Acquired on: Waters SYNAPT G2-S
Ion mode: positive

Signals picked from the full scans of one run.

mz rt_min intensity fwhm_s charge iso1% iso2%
159.957 0.39 4.3e2 6 - - -
189.047 0.44 4.1e3 3 - - -
143.042 0.44 3.2e3 6 - - -
101.020 0.46 7.4e3 3 - - -
126.973 0.46 3.6e3 3 - - -
144.992 0.46 2.5e3 7 - - -
125.986 0.46 7.0e2 3 - - -
273.144 0.48 1.7e3 4 - - -
291.154 0.48 1.4e3 4 - - -
189.160 0.49 3.6e3 3 - - -
347.121 0.49 1.8e3 4 - - -
250.093 0.53 1.2e3 6 - - -
100.076 0.53 1.1e3 4 - - -
225.123 0.55 6.6e3 5 - - -
705.183 0.55 4.1e3 4 1 20 -
160.097 0.55 3.4e3 4 - - -
689.210 0.55 3.0e3 6 - - -
157.061 0.55 1.8e3 4 - - -
175.071 0.55 5.2e2 5 - - -
171.077 0.57 7.5e3 4 1 7 -
277.089 0.57 6.2e3 5 - - -
110.072 0.57 5.7e3 4 - - -
132.066 0.57 5.6e3 4 - - -
129.103 0.57 5.3e3 4 - - -
248.113 0.57 4.1e3 4 - - -
156.077 0.57 4.0e3 5 - - -
152.082 0.57 3.7e3 4 - - -
125.071 0.57 3.2e3 5 - - -
453.125 0.57 3.1e3 5 - - -
293.064 0.57 2.8e3 5 - - -
180.077 0.57 2.3e3 4 - - -
102.055 0.57 1.9e3 6 - - -
303.166 0.57 1.1e3 5 - - -
351.070 0.57 1.1e3 5 - - -
244.079 0.57 9.9e2 5 - - -
260.124 0.57 7.4e2 5 - - -
170.092 0.59 5.6e3 7 - - -
245.113 0.59 4.5e3 3 - - -
187.108 0.59 2.2e3 3 - - -
197.053 0.59 2.1e3 3 - - -
239.139 0.59 1.9e3 3 - - -
265.085 0.59 1.8e3 5 - - -
282.108 0.59 1.6e3 5 - - -
176.128 0.59 1.6e3 5 - - -
351.176 0.59 1.4e3 3 - - -
247.129 0.59 1.4e3 6 - - -
147.113 0.59 1.3e3 5 - - -
170.081 0.59 1.2e3 7 - - -
192.032 0.59 1.0e3 10 - - -
109.076 0.59 8.1e2 7 - - -
100.022 0.59 6.9e2 6 - - -
206.102 0.59 5.9e2 10 - - -
232.118 0.59 5.6e2 24 - - -
174.076 0.59 4.9e2 6 - - -
298.093 0.61 6.9e3 3 - - -
353.113 0.61 6.5e3 3 - - -
110.061 0.61 6.4e3 3 - - -
124.087 0.61 6.0e3 4 - - -
231.171 0.61 4.9e3 3 - - -
166.098 0.61 4.3e3 4 - - -
194.092 0.61 2.7e3 4 - - -
333.163 0.61 2.3e3 6 - - -
308.121 0.61 2.1e3 5 - - -
324.096 0.61 1.9e3 5 - - -
233.150 0.61 1.8e3 7 - - -
112.076 0.61 1.8e3 9 - - -
227.065 0.61 1.7e3 6 - - -
200.092 0.61 1.7e3 10 - - -
112.112 0.61 1.6e3 8 - - -
291.154 0.61 1.6e3 4 - - -
183.113 0.61 1.6e3 4 - - -
216.098 0.61 1.4e3 4 - - -
217.068 0.61 1.4e3 6 - - -
241.030 0.61 1.3e3 10 - - -
247.079 0.61 8.2e2 4 - - -
276.119 0.61 7.3e2 9 - - -
363.069 0.61 7.1e2 7 - - -
218.102 0.61 6.8e2 5 - - -
286.092 0.61 6.5e2 6 - - -
200.128 0.61 5.5e2 10 - - -
305.083 0.61 4.7e2 7 - - -
130.123 0.63 7.6e3 4 - - -
194.043 0.63 4.6e3 3 - - -
172.060 0.63 4.2e3 3 - - -
252.972 0.63 3.7e3 8 - - -
268.946 0.63 2.8e3 5 - - -
101.060 0.63 2.3e3 7 - - -
313.052 0.63 2.2e3 8 - - -
343.063 0.63 2.1e3 3 - - -
261.144 0.63 2.1e3 5 - - -
147.077 0.63 8.8e2 4 - - -
158.027 0.63 7.9e2 7 - - -
274.104 0.63 7.0e2 9 - - -
136.062 0.64 6.1e3 3 - - -
152.057 0.64 4.6e3 3 - - -
133.061 0.64 3.1e3 5 - - -
138.092 0.64 2.0e3 3 - - -
236.998 0.64 1.8e3 9 - - -
115.051 0.64 1.6e3 4 - - -
426.063 0.64 1.6e3 8 - - -
